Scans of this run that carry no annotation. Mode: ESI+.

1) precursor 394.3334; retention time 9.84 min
Product m/z,Relative intensity
92.0191,0.8
106.0630,1.6
109.0587,0.8
124.9514,0.8
130.1373,0.8
134.0926,17.7
135.0945,1.7
151.0522,0.7
152.0605,0.8
190.0938,0.7
197.0636,0.8
213.1607,0.8
283.2105,0.9
313.1954,1.2
316.9711,0.9
321.2716,0.8
322.2404,5.8
323.2496,5.9
324.2555,3.3
355.2398,1.0
356.2348,0.7
394.3333,100.0

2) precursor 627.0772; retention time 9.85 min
Product m/z,Relative intensity
117.0865,46.8
157.1177,40.5
233.1650,29.2
313.1886,30.0
330.1893,31.1
331.1986,28.5
347.1923,30.5
380.2336,29.2
388.2301,37.8
389.2374,61.4
390.2411,29.2
405.2290,58.8
409.2576,48.7
417.7512,28.7
446.2740,61.7
447.2756,100.0
448.2793,32.6
504.3072,60.2
504.8080,29.0
506.3145,30.6
562.3431,30.7
621.3974,32.9

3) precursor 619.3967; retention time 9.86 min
Product m/z,Relative intensity
117.0859,7.5
157.1189,5.1
175.1274,3.5
313.1854,3.7
347.1894,4.4
389.2363,6.2
393.9572,7.1
409.7546,3.8
415.9577,4.3
419.2465,4.0
424.2549,6.7
447.2753,9.8
455.9719,5.7
475.9785,4.8
477.9704,11.4
505.3176,4.7
521.3112,3.4
539.9866,22.6
557.9981,7.8
563.3546,3.5
593.3689,4.8
619.3941,100.0

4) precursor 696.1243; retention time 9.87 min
Product m/z,Relative intensity
115.0717,36.1
117.0864,100.0
133.0807,48.8
157.1166,55.1
175.1279,55.8
233.1665,41.9
305.1465,37.7
319.1624,34.1
349.1709,32.0
363.1881,40.0
389.2366,51.2
447.2751,70.6
483.7853,37.9
505.3161,54.1
512.3054,39.4
523.2936,44.1
563.3575,52.1
621.3977,69.0
653.3838,35.1
679.4404,43.3
692.7667,42.5
693.0999,44.3

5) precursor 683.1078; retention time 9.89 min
Product m/z,Relative intensity
87.0416,2.2
108.0812,2.6
115.0719,3.7
117.0874,4.9
175.1284,2.8
233.1687,2.5
313.1887,2.8
319.1632,2.5
371.2271,1.8
377.2036,1.9
389.2402,3.8
409.2578,2.0
432.2551,3.5
447.2801,2.4
479.2668,2.0
505.3145,1.9
563.3597,1.9
607.3795,2.1
621.3998,2.8
667.4008,2.1
679.4390,2.1
683.1033,100.0

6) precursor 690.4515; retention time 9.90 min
Product m/z,Relative intensity
117.0865,100.0
173.0915,51.4
175.1281,43.9
197.1081,37.4
233.1674,45.9
305.1505,35.9
313.1895,40.4
363.1883,45.9
367.2100,39.2
371.2280,57.1
389.2406,50.5
421.2295,41.4
425.2491,46.9
425.7473,42.9
447.2816,69.3
454.2713,52.6
483.2870,51.7
483.7899,40.9
505.3212,41.3
512.3098,64.4
563.3593,37.9
621.3950,39.3

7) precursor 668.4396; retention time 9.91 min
Product m/z,Relative intensity
87.0417,3.9
89.0566,2.5
99.0780,5.6
108.0832,5.9
117.0891,7.0
157.1200,3.3
175.1306,5.0
233.1690,4.1
313.1931,3.4
331.1987,3.0
371.2312,3.1
389.2433,5.3
433.2686,3.3
435.2462,3.3
447.2833,5.5
449.2696,2.7
463.2772,2.6
493.2893,2.8
505.3241,5.3
551.3276,3.3
609.3749,2.8
668.4354,100.0

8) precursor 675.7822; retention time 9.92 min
Product m/z,Relative intensity
115.0726,52.1
117.0891,92.8
133.0833,45.7
151.0830,50.0
175.1293,60.9
319.1645,49.8
374.2184,45.3
377.2047,59.8
389.2415,80.9
403.2416,54.2
432.2595,63.9
435.2494,41.6
438.2777,45.6
447.2823,100.0
461.2812,61.3
461.7790,42.4
490.3022,46.3
493.2905,39.4
505.3223,67.1
519.3220,48.6
563.3629,42.6
609.3702,39.2

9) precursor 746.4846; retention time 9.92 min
Product m/z,Relative intensity
115.0729,2.8
117.0884,4.4
133.0835,2.2
144.0742,2.3
157.1215,2.3
175.1301,3.5
177.1090,3.1
313.1910,2.2
389.2366,2.3
403.2427,2.4
417.2546,2.8
435.2481,2.4
449.2545,3.4
468.2845,2.2
482.3080,2.4
512.8159,2.8
519.3171,2.8
637.4033,3.1
667.4131,2.2
681.4254,2.7
697.4424,2.1
746.4825,100.0

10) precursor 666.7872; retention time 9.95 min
Product m/z,Relative intensity
99.0774,37.6
115.0740,46.0
117.0897,100.0
157.1194,38.9
175.1298,70.3
233.1729,52.5
331.2057,33.7
371.2351,34.3
389.2473,80.0
391.2254,44.9
409.2613,43.7
410.2528,67.2
447.2865,78.9
449.2696,47.9
467.8029,39.6
505.3268,67.1
507.3055,42.6
555.8542,34.2
563.3686,77.5
621.4077,77.1
623.3937,41.0
663.7661,44.1

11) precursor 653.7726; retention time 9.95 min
Product m/z,Relative intensity
87.0417,3.7
108.0832,9.2
115.0751,3.2
117.0897,8.3
133.0849,4.4
157.1197,3.3
175.1305,4.8
233.1695,3.5
313.1956,3.2
389.2461,7.0
391.2227,7.2
405.2405,3.6
417.2546,3.4
446.2784,3.0
447.2874,7.4
449.2674,4.1
463.2818,5.3
491.3109,3.0
505.3277,5.6
507.3068,3.4
563.3668,4.4
653.7637,100.0

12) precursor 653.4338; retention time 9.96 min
Product m/z,Relative intensity
99.0780,4.0
108.0848,4.9
115.0731,3.3
117.0898,9.4
157.1192,4.1
175.1304,6.3
233.1710,5.3
347.2022,3.1
371.2351,3.1
380.2379,4.0
389.2463,7.2
417.2587,3.2
429.2804,3.5
446.2852,3.9
447.2890,11.2
449.2663,4.8
463.2797,3.6
475.2979,4.2
505.3267,6.6
563.3734,3.9
621.4124,3.7
653.4305,100.0

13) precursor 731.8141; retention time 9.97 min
Product m/z,Relative intensity
99.0789,2.1
108.0842,3.6
115.0733,3.5
117.0886,7.0
133.0834,2.5
157.1192,3.4
175.1315,3.7
233.1720,1.8
361.2126,1.9
402.2529,2.0
410.2537,2.1
419.2571,1.9
447.2781,1.8
461.2793,2.1
477.2919,1.7
512.3212,2.2
535.3412,1.9
563.3630,2.2
593.3754,2.5
709.4587,2.0
725.4548,1.9
731.8121,100.0

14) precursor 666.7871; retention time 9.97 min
Product m/z,Relative intensity
99.0779,50.6
117.0894,80.1
133.0846,49.9
175.1302,58.8
313.1947,41.3
331.2065,39.4
333.1833,54.5
381.2306,48.0
389.2480,87.8
391.2243,58.1
410.2492,61.0
447.2852,100.0
449.2645,68.9
468.2886,32.4
505.3278,59.8
507.3091,50.4
563.3712,57.2
565.3463,34.8
621.4064,51.0
622.4114,32.1
663.4342,35.7
664.0908,35.6

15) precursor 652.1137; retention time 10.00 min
Product m/z,Relative intensity
87.0403,48.5
108.0828,48.5
115.0723,60.8
117.0886,68.2
175.1303,76.7
186.1226,56.6
313.1953,79.3
331.2022,50.2
347.1978,82.0
359.2220,56.4
389.2445,93.5
405.2406,60.7
417.2610,50.7
446.2772,64.9
447.2871,100.0
460.2881,48.1
475.2988,51.1
504.3230,53.5
505.3265,98.7
563.3685,78.8
579.3634,46.3
621.4101,80.8

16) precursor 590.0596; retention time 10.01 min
Product m/z,Relative intensity
87.0420,2.2
108.0822,2.3
115.0751,2.6
117.0906,4.3
313.1983,3.5
380.2366,6.4
380.7404,2.3
389.2456,7.3
409.2632,4.9
429.2761,3.9
438.7862,4.0
445.2704,2.6
447.2875,9.4
448.2931,2.7
467.2991,3.1
496.8252,2.3
505.3285,4.2
525.3426,2.3
545.3679,3.0
563.3701,5.3
564.3759,4.8
590.0569,100.0

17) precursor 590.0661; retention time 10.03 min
Product m/z,Relative intensity
99.0780,2.5
108.0846,3.3
175.1326,2.8
186.1268,2.8
233.1753,2.2
313.2022,3.7
342.2166,2.7
351.2249,3.3
380.2547,3.6
389.2516,6.2
429.2907,2.4
438.2907,2.8
447.2923,7.1
448.2994,2.3
467.3052,2.6
467.8123,3.7
504.3307,2.4
505.3378,5.7
545.3645,2.7
563.3796,5.1
587.3983,2.6
590.0662,100.0

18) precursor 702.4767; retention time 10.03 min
Product m/z,Relative intensity
108.0861,4.8
115.0770,2.5
117.0902,6.9
133.0878,2.4
157.1222,3.2
175.1349,3.7
186.1241,3.3
233.1763,3.7
347.2064,2.1
389.2514,2.5
391.2314,2.5
405.2463,1.9
421.2448,2.0
433.2744,2.7
447.2935,4.8
453.2916,2.1
493.3008,2.3
505.3283,3.0
549.3671,2.0
563.3795,2.3
651.4305,2.0
702.4730,100.0

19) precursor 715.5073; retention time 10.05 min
Product m/z,Relative intensity
87.0466,48.0
117.0939,100.0
133.0882,66.5
177.1179,49.8
233.1803,59.0
313.2040,42.6
363.2064,47.7
371.2429,69.6
389.2582,62.6
396.2453,43.2
425.2710,68.4
447.3013,80.1
454.2928,79.3
491.3301,42.9
505.3436,57.2
512.3337,56.5
563.3819,72.0
621.4265,57.5
679.4726,59.0
711.4608,51.4
711.8173,51.5
712.4763,48.6

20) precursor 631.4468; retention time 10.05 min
Product m/z,Relative intensity
117.0919,59.8
233.1793,43.8
361.2269,68.6
366.2373,62.7
389.2596,83.2
395.2574,71.7
395.7579,40.5
409.2758,50.8
409.7746,48.5
419.2689,65.4
424.2813,62.5
424.7783,41.2
431.2855,45.3
433.2846,56.8
438.2950,55.7
447.2991,100.0
453.2972,59.6
467.3222,43.6
482.3198,40.4
505.3386,61.1
535.3519,45.5
563.3834,46.1

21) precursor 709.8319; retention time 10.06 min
Product m/z,Relative intensity
115.0779,35.2
117.0925,100.0
133.0876,50.7
157.1245,32.3
175.1368,39.5
233.1784,34.2
305.1620,37.3
313.2061,29.9
363.2029,37.9
367.2268,31.5
396.2456,35.2
409.2720,37.2
447.3009,57.5
454.2896,49.5
454.7954,29.4
483.3119,41.5
505.3406,39.3
512.3367,35.2
541.3604,29.1
563.3820,35.9
595.3747,29.5
653.4304,36.8

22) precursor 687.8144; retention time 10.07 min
Product m/z,Relative intensity
87.0460,2.6
108.0877,5.2
115.0766,5.2
117.0932,7.6
133.0881,2.5
157.1267,4.1
175.1369,6.3
233.1790,4.2
373.2430,2.6
395.2567,2.8
405.2521,4.4
447.3002,3.8
453.3005,2.8
468.3029,2.9
487.3322,2.5
493.3085,2.6
504.3355,2.6
505.3414,4.9
563.3838,2.8
621.4334,3.8
679.4741,3.2
687.8088,100.0

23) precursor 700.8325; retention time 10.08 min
Product m/z,Relative intensity
99.0818,43.3
115.0764,33.3
117.0931,100.0
133.0889,37.3
175.1366,60.6
377.2228,50.2
389.2579,79.4
403.2577,31.0
432.2760,39.1
447.3012,67.7
461.2972,32.2
467.3139,31.3
490.3194,36.4
505.3425,36.4
519.3428,39.8
548.8721,33.5
549.3717,35.7
563.3873,55.5
621.4304,38.9
667.4359,40.2
679.4700,64.0
697.8073,34.3

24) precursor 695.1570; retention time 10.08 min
Product m/z,Relative intensity
117.0934,100.0
133.0896,45.1
175.1361,67.3
319.1792,50.6
345.2096,56.4
351.2298,44.3
374.2323,56.1
377.2238,55.7
389.2601,47.4
403.2552,46.1
403.7557,42.6
409.2772,54.6
432.2754,67.1
435.2651,65.1
447.3034,56.5
461.2999,69.3
468.3069,45.4
490.3223,66.4
493.3063,42.8
505.3455,47.3
519.3405,45.4
548.3606,45.3

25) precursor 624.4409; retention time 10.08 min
Product m/z,Relative intensity
117.0928,6.1
389.2556,4.1
393.9785,4.5
455.9940,5.0
477.9982,4.0
540.0175,11.2
558.0250,5.5
622.0417,100.0
624.4334,60.6

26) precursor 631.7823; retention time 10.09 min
Product m/z,Relative intensity
117.0930,74.8
175.1388,43.3
233.1793,31.4
313.2034,41.9
351.2280,31.2
361.2247,34.6
362.2302,36.6
375.2431,31.4
389.2604,52.5
395.2603,51.1
409.2669,72.0
419.2721,81.9
424.2812,72.6
431.2777,41.4
447.2991,74.8
453.2974,100.0
477.3169,35.8
482.3240,34.0
505.3433,72.8
511.3455,53.7
549.3743,45.3
621.4357,39.8

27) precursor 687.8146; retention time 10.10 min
Product m/z,Relative intensity
87.0449,1.8
108.0873,2.1
115.0772,2.5
117.0933,4.3
157.1266,3.3
233.1802,2.4
331.2173,1.8
333.1965,2.1
371.2447,2.1
380.2549,1.7
381.2442,1.8
389.2584,3.2
391.2399,2.6
429.2908,1.8
438.2961,1.7
439.2858,1.8
447.3022,4.9
449.2829,2.2
563.3893,2.9
621.4335,1.8
679.4734,2.3
687.8109,100.0

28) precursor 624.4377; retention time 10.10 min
Product m/z,Relative intensity
117.0929,5.1
389.2598,4.6
393.9776,4.6
477.9984,5.1
540.0168,13.6
541.0228,4.1
558.0282,5.0
622.0433,100.0
624.4348,70.0

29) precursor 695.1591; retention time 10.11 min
Product m/z,Relative intensity
115.0773,54.5
117.0930,97.1
157.1274,54.1
175.1380,58.9
186.1276,58.5
374.2359,63.4
377.2234,58.2
389.2598,89.1
403.2578,76.5
409.2756,60.6
432.2774,85.3
432.7809,53.5
435.2666,79.8
447.3011,95.5
461.3019,71.5
461.8010,57.0
490.3218,91.8
505.3442,100.0
519.3445,63.1
548.3690,61.3
563.3889,67.0
621.4338,56.8

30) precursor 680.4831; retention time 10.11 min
Product m/z,Relative intensity
89.0618,46.5
117.0938,86.1
133.0890,67.9
175.1368,47.3
186.1285,44.8
352.2196,40.6
375.2403,42.3
381.2408,63.6
388.2530,42.0
389.2577,59.8
391.2404,68.6
410.2667,76.8
410.7670,42.1
417.2703,40.7
438.2987,47.5
439.2850,68.2
447.3025,100.0
468.3093,49.3
497.3322,44.5
497.8332,40.8
505.3438,76.2
621.4321,40.7

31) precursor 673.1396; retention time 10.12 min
Product m/z,Relative intensity
87.0467,2.2
99.0823,2.4
108.0875,3.1
115.0775,4.8
117.0927,6.5
157.1254,3.3
175.1379,4.1
233.1798,2.8
375.2408,2.6
389.2610,3.4
391.2385,3.2
405.2560,2.5
433.2861,2.3
446.2946,2.6
447.3011,4.1
475.3181,3.0
505.3439,4.4
507.3251,2.6
562.3765,2.6
621.4321,3.3
623.4155,2.5
673.1337,100.0

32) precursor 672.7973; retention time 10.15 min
Product m/z,Relative intensity
87.0440,2.5
99.0811,2.9
108.0885,3.3
115.0757,2.5
117.0925,5.4
175.1360,3.1
186.1259,2.3
359.2240,2.0
371.2415,2.1
388.2476,2.4
389.2559,3.8
417.2676,2.2
433.2849,2.0
446.2883,3.2
447.2963,5.3
475.3109,2.6
503.3264,2.0
505.3435,3.9
563.3817,4.1
621.4280,3.8
637.4233,2.4
672.7940,100.0

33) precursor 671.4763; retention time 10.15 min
Product m/z,Relative intensity
99.0810,48.8
108.0867,52.0
117.0930,92.3
133.0876,43.6
175.1357,53.2
371.2470,41.8
388.2449,53.3
389.2549,72.9
405.2504,46.6
409.2722,49.9
417.2695,70.5
446.2922,76.8
447.2949,100.0
463.2938,45.0
475.3133,56.1
504.3359,43.5
505.3400,99.8
533.3510,44.2
563.3852,62.5
621.4250,45.6
622.4252,50.1
637.4237,45.8

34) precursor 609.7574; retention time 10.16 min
Product m/z,Relative intensity
87.0456,2.5
99.0808,3.0
108.0856,2.6
115.0773,3.1
117.0925,6.4
175.1358,5.1
313.2048,2.5
331.2109,5.4
351.7294,2.3
380.2526,3.9
389.2570,9.2
429.2909,3.3
438.2931,2.5
447.2983,9.2
448.3000,2.3
496.8410,2.4
505.3402,6.0
506.3401,2.3
545.3724,2.5
554.8859,2.2
563.3826,4.4
609.7533,100.0

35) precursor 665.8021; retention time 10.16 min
Product m/z,Relative intensity
117.0914,100.0
175.1359,56.7
313.2000,53.8
347.2074,68.5
351.2296,55.3
359.2253,73.8
380.2503,51.1
388.2455,66.1
389.2558,73.8
405.2508,92.2
417.2720,57.7
417.7703,53.7
438.2920,57.8
446.2892,94.5
446.7911,50.8
447.3012,79.8
463.2936,77.1
467.3128,65.0
475.3145,60.6
504.3347,55.2
504.8344,49.9
505.3402,56.6

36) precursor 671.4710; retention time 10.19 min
Product m/z,Relative intensity
117.0918,97.5
175.1342,46.7
233.1747,52.8
347.2055,62.2
380.2455,79.5
387.2393,44.0
389.2528,75.0
405.2465,54.1
409.2680,48.2
417.7684,47.5
438.2921,46.6
438.7866,44.9
446.2859,54.0
447.2949,84.0
475.3079,48.6
496.3282,45.5
504.3282,55.6
505.3346,64.9
506.3371,40.9
533.3542,44.0
563.3799,72.4
621.4189,100.0

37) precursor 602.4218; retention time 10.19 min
Product m/z,Relative intensity
117.0905,44.9
175.1365,26.7
233.1750,26.5
313.2010,36.3
331.2128,25.0
351.2234,35.2
371.2415,35.0
380.2480,41.8
380.7505,27.8
389.2520,100.0
409.2679,65.0
409.7718,36.7
438.2852,55.2
438.7899,26.4
447.2955,92.0
448.2992,30.5
467.3093,53.1
467.8112,31.3
496.3329,46.0
505.3350,48.2
525.3513,23.5
563.3748,28.7

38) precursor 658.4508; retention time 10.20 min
Product m/z,Relative intensity
87.0442,2.3
108.0857,3.3
115.0760,2.5
117.0910,5.2
175.1336,2.3
186.1254,2.9
331.2089,2.8
373.2368,2.5
389.2531,3.9
395.2536,2.2
405.2440,2.4
409.2672,2.5
409.7674,2.6
419.2621,3.1
424.2742,4.2
447.2947,4.2
453.2957,4.2
505.3347,4.1
563.3774,4.0
621.4203,3.2
651.4357,2.3
658.4474,100.0

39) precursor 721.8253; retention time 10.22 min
Product m/z,Relative intensity
99.0798,2.3
108.0850,1.8
115.0746,4.2
117.0909,4.1
133.0882,1.8
157.1248,2.1
175.1330,3.4
233.1769,3.0
347.2052,2.1
371.2408,2.0
424.2712,2.2
433.2820,2.6
447.2924,3.4
453.2901,1.9
461.2906,2.1
468.3010,2.0
475.3086,1.9
482.3152,1.9
505.3342,2.5
621.4229,2.7
679.4590,2.7
721.8216,100.0

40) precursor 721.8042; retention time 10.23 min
Product m/z,Relative intensity
99.0781,2.2
108.0819,1.9
117.0883,4.4
133.0820,2.1
157.1191,2.2
175.1289,3.4
255.1538,2.2
381.2222,1.9
389.2450,2.3
432.2584,2.2
433.2653,2.4
438.2727,1.9
447.2819,3.0
461.2774,2.8
490.2958,2.3
493.2894,1.9
507.3036,2.1
607.3879,1.9
621.4050,2.0
667.4109,1.9
679.4395,2.5
721.8024,100.0

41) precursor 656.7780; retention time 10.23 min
Product m/z,Relative intensity
115.0722,80.7
117.0881,84.4
175.1278,100.0
255.1483,51.1
331.2016,60.3
361.2105,71.7
366.2204,55.8
389.2426,86.2
409.2524,54.6
409.7574,69.3
419.2501,55.1
424.2632,49.5
433.2722,48.2
447.2806,80.6
467.3005,60.3
477.2926,62.8
482.3013,83.7
505.3250,68.5
535.3347,53.1
563.3593,69.3
593.3732,51.8
621.4055,66.6

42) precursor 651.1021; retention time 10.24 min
Product m/z,Relative intensity
117.0884,100.0
175.1289,43.5
361.2084,55.8
366.2218,72.8
380.2388,46.6
389.2459,58.7
395.2384,61.7
409.2549,72.8
419.2509,39.6
424.2619,65.7
424.7649,44.8
438.2754,45.8
447.2831,62.5
453.2811,43.6
453.7823,44.6
477.2925,40.0
482.3021,68.7
489.3113,47.3
491.3094,37.8
505.3247,55.8
511.3177,55.3
563.3667,37.3

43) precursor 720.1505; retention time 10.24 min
Product m/z,Relative intensity
115.0728,61.8
117.0889,100.0
133.0836,41.6
157.1191,43.7
175.1303,75.7
186.1199,51.5
233.1680,48.2
313.1876,46.6
389.2421,60.4
409.2598,45.6
433.2671,47.9
447.2823,96.7
461.2787,70.9
490.3033,49.5
497.3077,39.9
505.3212,69.4
519.3199,50.2
563.3599,60.2
607.3896,44.2
667.4084,57.9
679.4451,43.5
717.1277,45.2

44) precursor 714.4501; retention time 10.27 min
Product m/z,Relative intensity
115.0693,54.4
117.0837,78.7
133.0786,48.7
175.1220,71.6
233.1600,48.3
345.1902,45.8
377.1906,54.0
380.2239,53.2
389.2304,47.9
403.2223,55.7
409.2461,41.0
432.2444,44.7
447.2663,100.0
461.2628,57.6
461.7659,44.3
490.7826,48.9
503.2855,39.9
505.3058,48.3
551.3087,42.3
577.3427,48.2
658.4050,40.4
658.7341,39.7

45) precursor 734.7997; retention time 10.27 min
Product m/z,Relative intensity
117.0844,85.4
175.1232,50.8
233.1650,51.3
363.1777,51.0
389.2262,92.2
396.2122,58.6
409.2395,57.0
421.2144,53.8
425.2375,52.2
438.2615,49.9
447.2705,76.2
483.2769,99.1
483.7749,57.9
505.3013,55.6
563.3458,73.9
564.3474,51.0
621.3806,66.6
628.3617,57.2
679.4175,62.9
731.1074,100.0
731.4490,71.2
731.7787,69.8

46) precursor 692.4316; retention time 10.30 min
Product m/z,Relative intensity
87.0386,4.1
99.0747,3.0
108.0790,6.2
115.0696,3.8
117.0833,6.8
137.0984,3.0
157.1129,4.2
175.1236,3.9
186.1145,2.8
233.1613,4.7
347.1808,2.5
389.2265,2.6
417.2347,2.5
433.2487,3.2
447.2691,3.6
460.2656,3.0
504.2956,2.6
505.3032,2.9
563.3431,2.8
621.3837,2.5
679.4186,3.6
692.4269,100.0

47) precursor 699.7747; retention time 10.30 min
Product m/z,Relative intensity
115.0684,57.1
117.0844,86.2
175.1221,60.5
177.1017,100.0
233.1606,46.4
333.1684,79.3
351.2021,43.6
380.2193,74.7
381.2117,73.9
389.2270,75.0
391.2098,65.9
409.2460,46.5
410.2316,65.9
438.2609,77.5
438.7621,52.2
439.2522,91.0
447.2660,82.4
468.2693,62.4
497.2904,85.8
505.3055,46.5
526.3102,46.9
643.3909,61.2

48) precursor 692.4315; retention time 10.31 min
Product m/z,Relative intensity
99.0748,2.7
108.0796,4.4
115.0682,4.0
117.0842,5.6
157.1137,2.8
233.1613,3.3
313.1814,2.5
333.1713,2.5
389.2296,2.7
417.2394,4.0
424.2497,2.9
431.2505,2.9
446.2575,2.5
447.2678,5.6
463.2573,2.8
475.2813,2.6
505.3089,3.0
563.3443,2.6
621.3853,2.9
665.4060,3.4
679.4168,3.6
692.4282,100.0

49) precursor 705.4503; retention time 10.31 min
Product m/z,Relative intensity
99.0749,45.5
115.0691,36.5
117.0842,65.4
352.1945,35.8
380.2204,55.6
389.2278,48.5
391.2042,37.2
409.2460,43.0
410.2309,41.1
439.2526,66.5
447.2641,100.0
467.2754,36.8
468.2687,38.1
496.2995,40.4
497.2934,53.8
505.3074,44.0
507.2857,44.0
526.3115,36.8
555.3286,37.5
563.3460,47.9
621.3815,58.1
679.4219,56.7

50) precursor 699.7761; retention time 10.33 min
Product m/z,Relative intensity
117.0852,83.8
157.1138,50.3
175.1225,52.6
177.1031,54.2
233.1602,60.2
333.1710,60.8
352.1945,49.7
380.2201,60.4
381.2154,75.0
389.2290,100.0
391.2113,82.5
409.2403,66.8
410.2376,54.8
439.2549,81.0
447.2666,75.8
468.2763,88.4
505.3032,64.3
526.3038,55.7
555.3295,53.5
563.3458,57.4
643.7256,64.3
679.4186,47.8

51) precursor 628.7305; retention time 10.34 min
Product m/z,Relative intensity
87.0394,2.2
115.0700,3.5
117.0854,5.0
175.1250,3.0
233.1630,2.1
313.1812,3.3
331.1917,3.3
351.2082,2.9
380.2235,3.4
389.2302,7.6
409.2461,2.2
438.2675,2.1
438.7677,2.4
447.2710,8.6
448.2740,3.2
467.2851,3.1
467.7865,3.0
496.3052,1.9
505.3109,4.6
563.3472,7.1
621.3876,8.4
628.7275,100.0

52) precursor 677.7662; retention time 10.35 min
Product m/z,Relative intensity
108.0784,7.7
115.0692,7.7
117.0850,8.3
157.1142,4.5
175.1261,7.9
233.1632,5.4
347.1844,3.5
371.2224,3.4
409.2422,3.5
419.2404,5.0
429.2613,4.5
433.2533,4.4
447.2690,6.9
477.2805,4.1
496.2981,4.0
505.3143,5.6
521.3036,4.6
545.3348,3.6
563.3468,4.1
621.3887,4.4
651.4005,4.6
677.7578,100.0

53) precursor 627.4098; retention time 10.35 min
Product m/z,Relative intensity
117.0846,42.7
157.0968,20.5
175.1252,22.5
186.1140,28.1
313.1819,31.9
331.1953,31.4
380.2265,37.7
380.7275,21.2
389.2303,59.4
409.2437,30.1
438.2641,35.8
438.7666,18.7
447.2705,100.0
467.2839,25.3
467.7868,26.4
496.3083,36.7
505.3104,43.5
525.3235,21.9
525.8239,20.7
563.3474,46.3
583.3613,18.9
621.3862,51.8

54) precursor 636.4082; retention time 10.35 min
Product m/z,Relative intensity
115.0684,51.9
117.0839,65.6
175.1243,46.8
317.1742,48.6
351.2130,43.7
373.2215,35.7
373.7193,36.4
375.2206,46.1
389.2322,94.2
402.2428,63.2
409.2474,42.4
431.2588,92.5
433.2551,73.6
438.2607,63.4
438.7728,43.5
447.2684,100.0
467.2808,67.9
489.2967,41.7
496.3048,50.3
505.3067,54.5
563.3560,43.2
621.3892,43.9

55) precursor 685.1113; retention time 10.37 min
Product m/z,Relative intensity
115.0701,56.0
117.0858,66.4
175.1258,95.4
186.1163,58.5
191.1203,51.7
233.1662,63.7
313.1883,49.9
388.2259,100.0
389.2348,66.1
405.2276,63.4
409.2522,50.7
417.2464,76.7
417.7450,47.9
446.2643,61.2
447.2744,81.7
463.2703,62.5
475.2854,63.5
504.3052,51.1
504.8068,57.5
505.3143,71.4
563.3558,53.5
679.4357,77.1

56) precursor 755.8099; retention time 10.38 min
Product m/z,Relative intensity
117.0868,5.6
151.0781,3.7
157.1169,3.3
175.1259,4.5
177.1049,3.4
388.2290,3.1
389.2334,4.2
409.2465,2.7
410.2388,2.7
424.2537,3.3
433.2659,2.9
438.2733,2.9
447.2692,3.6
454.2614,5.1
483.2810,4.2
505.3181,3.2
564.3656,2.7
607.3760,3.0
677.4189,3.1
707.4457,3.3
737.4738,2.9
755.8107,100.0

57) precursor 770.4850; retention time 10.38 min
Product m/z,Relative intensity
115.0719,3.7
175.1263,4.3
233.1622,4.2
305.1400,2.7
331.1913,2.7
389.2273,4.3
396.2265,3.0
418.2357,5.7
425.7428,2.9
431.2595,2.9
447.2657,3.2
467.2838,5.6
505.3138,3.4
534.3214,5.8
541.3121,3.1
563.3441,3.4
563.8360,2.8
621.3908,3.3
692.4395,3.5
711.4256,2.8
723.4572,3.1
770.4854,100.0

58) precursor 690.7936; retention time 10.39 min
Product m/z,Relative intensity
117.0866,46.9
133.0821,27.7
313.1882,35.0
359.2096,37.9
388.2304,60.4
389.2381,51.1
405.2328,40.6
409.2517,45.2
409.7561,32.8
417.2478,38.7
446.2731,63.2
446.7677,35.8
447.2798,100.0
448.2819,27.8
467.2921,33.5
505.3177,48.1
525.3334,34.5
563.3576,35.1
579.3524,30.1
621.3925,67.4
637.3883,29.4
679.4410,44.4

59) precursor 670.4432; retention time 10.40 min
Product m/z,Relative intensity
108.0805,35.6
115.0726,39.5
117.0863,85.7
175.1271,36.2
186.1178,36.5
380.2355,61.4
389.2386,73.5
395.2371,100.0
409.2518,76.5
409.7570,37.3
419.2479,77.7
424.2598,61.0
438.2751,40.6
447.2784,57.4
453.2770,82.6
453.7804,53.9
467.2950,64.0
477.2870,59.9
482.2982,96.0
505.3134,48.0
511.3208,45.6
511.8194,37.1

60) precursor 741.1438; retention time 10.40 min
Product m/z,Relative intensity
87.0400,2.2
99.0764,2.6
117.0901,3.9
157.0996,2.2
252.1576,2.3
377.1972,2.3
389.2373,2.2
409.2529,2.7
439.2603,2.4
447.2810,2.8
453.2780,3.7
461.7763,2.3
467.2997,2.2
468.2842,2.4
490.2951,2.3
504.3159,2.7
519.3186,2.2
555.3306,2.3
621.4022,2.3
637.3953,2.4
692.7737,3.2
741.1420,100.0

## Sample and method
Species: Mus musculus
MS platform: maXis
This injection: material: feces; method: C18 reverse phase, positive ESI LC-MS/MS; treatment stage: Post-treatment; time: day after treatment: d18; treatment: drinking water only (control)
Keywords: Metabolomics
